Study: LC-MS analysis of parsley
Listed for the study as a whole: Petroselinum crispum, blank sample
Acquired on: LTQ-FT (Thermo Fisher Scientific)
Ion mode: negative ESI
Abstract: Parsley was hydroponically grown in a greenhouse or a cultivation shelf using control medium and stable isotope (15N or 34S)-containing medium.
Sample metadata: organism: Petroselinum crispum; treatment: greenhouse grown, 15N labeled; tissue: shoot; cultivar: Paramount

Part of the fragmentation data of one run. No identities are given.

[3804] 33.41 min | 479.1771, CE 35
strong (>30%): 192.975 235.125 337.043 363.218
medium (5-30%): 148.893 174.996 191.083 293.126 347.192 461.057

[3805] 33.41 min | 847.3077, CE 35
strong (>30%): 423.377 424.277
medium (5-30%): 325.269 330.012 616.299 670.357 742.471 762.244 825.657 829.996

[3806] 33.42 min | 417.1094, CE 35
strong (>30%): 145.047 213.128 285.138 292.895 301.278 371.057 401.103
medium (5-30%): 119.128 153.058 357.393

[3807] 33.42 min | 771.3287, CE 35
strong (>30%): 423.313 591.239 709.220 711.229
medium (5-30%): 421.155 637.409 741.465 749.438 751.030 753.172

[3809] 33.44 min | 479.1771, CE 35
strong (>30%): 193.101 235.051 337.160 347.249 363.240
medium (5-30%): 148.952 175.048 293.089 419.297 461.331

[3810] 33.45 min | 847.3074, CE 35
strong (>30%): 423.180 424.335
medium (5-30%): 554.217 686.165 785.399 830.317
weak (<5%): 386.004 501.983 795.815 804.350

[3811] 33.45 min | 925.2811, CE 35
strong (>30%): 423.396 479.104 499.209 561.161 907.295
medium (5-30%): 475.228 591.199 748.318 819.523 881.176

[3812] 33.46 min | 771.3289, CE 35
strong (>30%): 423.172 609.206 681.092 711.194 753.149
medium (5-30%): 463.468 637.655 709.390 710.188 727.486

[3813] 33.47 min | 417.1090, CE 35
strong (>30%): 145.047 213.164 285.006 371.094
medium (5-30%): 118.919 195.089 257.094 280.740 369.371 399.044

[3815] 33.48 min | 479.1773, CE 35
strong (>30%): 193.021 235.058 337.133 347.249 363.115
medium (5-30%): 149.018 175.049 419.236 433.214 461.134

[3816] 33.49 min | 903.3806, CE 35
strong (>30%): 478.093 617.518 740.729 774.315 806.316 884.615
medium (5-30%): 477.054 704.686 784.396 833.918

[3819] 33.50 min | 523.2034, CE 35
strong (>30%): 343.121 477.178 505.221
medium (5-30%): 174.953 257.071 285.087 347.307 361.328 463.154 479.196

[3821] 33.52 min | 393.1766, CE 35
strong (>30%): 300.008 313.255 331.252 345.196 347.154 348.141 375.217
medium (5-30%): 282.136 301.233 330.186

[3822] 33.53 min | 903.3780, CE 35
strong (>30%): 479.004 479.738 739.322 764.826
medium (5-30%): 425.330 567.226 726.495 767.339 782.723 879.953

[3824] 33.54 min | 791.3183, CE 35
strong (>30%): 423.305 440.313 441.247
medium (5-30%): 439.414 639.040 745.298 747.517 753.134 772.608 773.427

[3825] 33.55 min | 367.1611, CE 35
strong (>30%): 235.103
medium (5-30%): 160.965

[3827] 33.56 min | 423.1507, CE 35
strong (>30%): 174.932 363.146 405.244
medium (5-30%): 129.080 156.895 173.082 191.067 305.186 361.232 387.258

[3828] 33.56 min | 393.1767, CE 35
strong (>30%): 300.045 345.124 347.236 348.160
medium (5-30%): 178.934 283.139 313.176 331.245 375.253 378.221

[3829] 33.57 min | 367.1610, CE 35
strong (>30%): 235.092
medium (5-30%): 161.038

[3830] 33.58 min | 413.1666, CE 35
strong (>30%): 367.200
medium (5-30%): 137.036 263.094 280.279 301.338 311.282 322.950 353.308 379.384 395.238

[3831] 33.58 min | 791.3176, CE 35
strong (>30%): 423.344 440.124 773.067
medium (5-30%): 347.217 350.267 441.234 525.109 669.408 747.277 769.606

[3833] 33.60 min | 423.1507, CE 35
strong (>30%): 363.207 405.180
medium (5-30%): 131.092 156.974 173.043 175.005 214.941 305.236 335.088 387.326

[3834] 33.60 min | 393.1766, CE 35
strong (>30%): 300.213 331.251 345.134 347.245 348.105
medium (5-30%): 283.264 313.243 329.805 349.103 375.067

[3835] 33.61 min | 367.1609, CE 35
strong (>30%): 235.107
medium (5-30%): 161.032

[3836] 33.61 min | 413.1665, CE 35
strong (>30%): 367.268
medium (5-30%): 137.142 272.945 323.222 353.233 395.106
weak (<5%): 299.069 379.026

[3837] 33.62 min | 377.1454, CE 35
strong (>30%): 215.069
medium (5-30%): 122.958 141.029 153.112 359.208
weak (<5%): 171.071 197.112

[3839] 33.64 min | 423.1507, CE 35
strong (>30%): 156.898 173.140 174.978 363.182 405.235
medium (5-30%): 130.873 178.957 214.897 305.249 387.260

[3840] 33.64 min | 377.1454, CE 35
strong (>30%): 215.053
medium (5-30%): 123.008 141.019 153.023 197.142 359.175
weak (<5%): 171.123 179.099

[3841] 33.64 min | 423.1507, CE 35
strong (>30%): 172.988 174.975 363.126 405.156
medium (5-30%): 156.993 191.067 193.059 305.156 361.153 406.231

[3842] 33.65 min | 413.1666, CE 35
strong (>30%): 367.225
medium (5-30%): 137.088 273.061 325.249 369.134
weak (<5%): 140.965 294.981 377.316

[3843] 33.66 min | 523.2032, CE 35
strong (>30%): 347.177 463.231 477.185 505.347
medium (5-30%): 157.002 161.149 174.951 343.267 361.298 479.190

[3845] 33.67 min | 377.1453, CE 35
strong (>30%): 215.104
medium (5-30%): 123.025 141.033 153.081 171.106 197.091 317.222 359.154
weak (<5%): 179.103

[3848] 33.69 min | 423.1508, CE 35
strong (>30%): 173.099 174.952 363.187 405.211 406.188
medium (5-30%): 157.041 191.046 305.126 361.261 364.106

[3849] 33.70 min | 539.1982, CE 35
strong (>30%): 493.267
medium (5-30%): 215.113 377.151 479.287 495.282 521.340
weak (<5%): 359.054 363.418 389.273 522.273

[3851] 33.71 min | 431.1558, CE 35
strong (>30%): 148.899 299.193
medium (5-30%): 130.889 142.894 178.993 191.079 233.064 250.998 269.094 385.252

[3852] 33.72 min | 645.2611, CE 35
strong (>30%): 469.284 627.288
medium (5-30%): 307.255 451.348 585.288
weak (<5%): 565.383 583.329 609.095

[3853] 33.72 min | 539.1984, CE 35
strong (>30%): 493.322
medium (5-30%): 215.187 317.199 341.190 377.267 479.246 495.241 521.170
weak (<5%): 179.074 449.468

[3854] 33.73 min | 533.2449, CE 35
strong (>30%): 487.181
medium (5-30%): 337.168 355.128
weak (<5%): 193.070 497.381 515.169

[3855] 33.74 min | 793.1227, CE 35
strong (>30%): 351.177 441.125
medium (5-30%): 350.372
weak (<5%): 521.052

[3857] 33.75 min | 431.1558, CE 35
strong (>30%): 130.884 148.837 299.141
medium (5-30%): 142.996 160.830 178.923 191.017 220.871 251.122 293.089

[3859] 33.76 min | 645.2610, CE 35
strong (>30%): 469.247 627.272
medium (5-30%): 307.195 451.311 585.373
weak (<5%): 565.437 583.426 609.283

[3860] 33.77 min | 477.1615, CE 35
strong (>30%): 212.982 256.968 275.117 293.164 303.277 345.189 431.420 433.180 458.196 459.193

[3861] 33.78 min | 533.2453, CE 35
strong (>30%): 487.295
weak (<5%): 337.145

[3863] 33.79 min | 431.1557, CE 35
strong (>30%): 148.968 299.053
medium (5-30%): 131.038 160.894 178.901 190.987 293.155
weak (<5%): 125.022 143.092 233.066

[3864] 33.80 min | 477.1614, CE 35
strong (>30%): 315.201 345.187 459.381
medium (5-30%): 161.191 165.057 190.981 275.070 391.107 414.968 435.253

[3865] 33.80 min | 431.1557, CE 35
strong (>30%): 148.988 191.095 299.154 300.234
medium (5-30%): 130.997 143.029 178.889 192.078 250.789 293.057

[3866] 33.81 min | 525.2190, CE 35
strong (>30%): 335.073 479.291 507.210
medium (5-30%): 175.048 275.045 349.327 465.200 489.161
weak (<5%): 157.007 506.479

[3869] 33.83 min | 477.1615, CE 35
strong (>30%): 275.085 314.996 459.180
medium (5-30%): 181.050 257.241 345.099 347.278 431.250 457.134 460.424

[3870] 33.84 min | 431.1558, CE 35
strong (>30%): 148.921 191.117 299.055
medium (5-30%): 131.001 143.052 160.836 178.985 250.934 293.110 300.122

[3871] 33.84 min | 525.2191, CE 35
strong (>30%): 335.110 479.283 507.350
medium (5-30%): 157.056 175.084 274.986 349.297 465.319 489.303
weak (<5%): 353.090

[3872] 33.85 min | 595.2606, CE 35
strong (>30%): 549.279
weak (<5%): 551.271

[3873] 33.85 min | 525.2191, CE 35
strong (>30%): 347.162 351.323 481.222 509.227
medium (5-30%): 335.309 365.114 421.151 431.097 467.248 508.229

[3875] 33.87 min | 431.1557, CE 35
strong (>30%): 148.874 191.100 299.095 300.145
medium (5-30%): 130.913 143.023 150.054 178.985 251.044 293.218

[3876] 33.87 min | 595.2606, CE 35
strong (>30%): 549.337

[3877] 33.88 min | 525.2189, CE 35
strong (>30%): 347.290 481.162 509.278
medium (5-30%): 337.060 351.290 365.161 373.100 409.404 467.148 491.332

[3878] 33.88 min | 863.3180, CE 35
strong (>30%): 431.237 595.103 665.009 695.455 757.204 803.240 817.292 818.460 819.254 845.552

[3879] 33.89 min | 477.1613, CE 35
strong (>30%): 235.111 315.915 432.168 460.286
medium (5-30%): 258.134 308.015 346.061 347.209 433.716 442.203

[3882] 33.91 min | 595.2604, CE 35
strong (>30%): 549.227
weak (<5%): 577.236

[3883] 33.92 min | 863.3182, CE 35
strong (>30%): 431.196 774.831 819.253
medium (5-30%): 363.232 463.082 499.691 519.466 665.336 733.784 818.434

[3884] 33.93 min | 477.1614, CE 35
strong (>30%): 432.280 460.292
medium (5-30%): 181.147 257.061 258.241 348.365 351.224 416.066 418.256 459.304
